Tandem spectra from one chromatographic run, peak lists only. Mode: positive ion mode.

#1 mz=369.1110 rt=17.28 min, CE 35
174.194 <3>
207.077 <100>

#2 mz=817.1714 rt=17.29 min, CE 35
425.238 <24>
664.859 <26>
679.113 <43>
680.355 <33>
686.046 <27>
687.083 <100>
688.122 <27>
742.185 <52>
742.884 <54>
743.545 <92>
781.837 <49>
794.801 <33>
798.043 <44>
799.891 <26>

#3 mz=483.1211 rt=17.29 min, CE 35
158.943 <5>
205.236 <2>
206.944 <4>
275.265 <9>
283.125 <26>
303.248 <6>
305.050 <17>
320.811 <14>
354.137 <4>
441.296 <4>
465.312 <100>
466.016 <5>
473.457 <13>
474.864 <7>

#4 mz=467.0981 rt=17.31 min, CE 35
166.034 <14>
207.234 <10>
224.039 <10>
341.361 <8>
346.215 <20>
369.081 <48>
369.902 <100>
385.158 <15>
391.204 <7>
402.007 <9>
448.145 <22>
449.312 <20>
450.018 <29>
457.909 <8>

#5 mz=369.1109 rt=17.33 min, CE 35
130.094 <5>
174.116 <3>
207.104 <100>

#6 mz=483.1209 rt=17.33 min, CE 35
320.326 <19>
321.187 <9>
344.010 <4>
354.254 <8>
368.254 <8>
368.975 <9>
371.190 <11>
441.917 <15>
446.755 <5>
456.239 <14>
459.905 <7>
460.955 <6>
465.184 <100>
466.030 <51>

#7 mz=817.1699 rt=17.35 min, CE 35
407.302 <18>
654.322 <25>
664.056 <15>
680.197 <24>
685.987 <23>
686.947 <43>
732.538 <28>
734.439 <13>
742.435 <21>
743.173 <100>
762.593 <21>
785.295 <25>
795.166 <17>
808.969 <21>

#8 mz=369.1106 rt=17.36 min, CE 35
174.039 <2>
207.099 <100>

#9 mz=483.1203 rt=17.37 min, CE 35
227.224 <6>
283.343 <13>
303.219 <7>
320.168 <11>
321.976 <6>
409.373 <9>
416.022 <12>
424.053 <11>
438.075 <11>
456.006 <9>
461.348 <5>
465.209 <100>
465.992 <25>
474.306 <14>

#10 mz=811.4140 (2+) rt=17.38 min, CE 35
665.828 <8>
666.553 <8>
680.063 <48>
680.989 <11>
722.702 <13>
736.665 <100>
737.526 <18>
788.092 <19>
793.560 <9>
801.773 <6>
1066.510 <6>
1164.570 <14>
1165.555 <12>
1221.657 <7>

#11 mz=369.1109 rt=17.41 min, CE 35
207.130 <100>
249.164 <5>
351.023 <3>

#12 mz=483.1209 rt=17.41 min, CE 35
199.191 <11>
320.391 <11>
364.058 <12>
377.180 <8>
395.167 <15>
397.153 <12>
419.424 <19>
427.042 <10>
455.202 <9>
464.970 <32>
465.896 <100>
467.345 <23>
473.813 <11>
475.447 <12>

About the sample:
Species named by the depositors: Brassica oleracea var. capitata
Acquired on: LTQ-FT (Thermo Fisher Scientific)
This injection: cultivar: Satsukiou; tissue: leaf; organism: Brassica oleracea var. capitata
Title: Comparison of leaf metabolites among cabbage varieties
Repository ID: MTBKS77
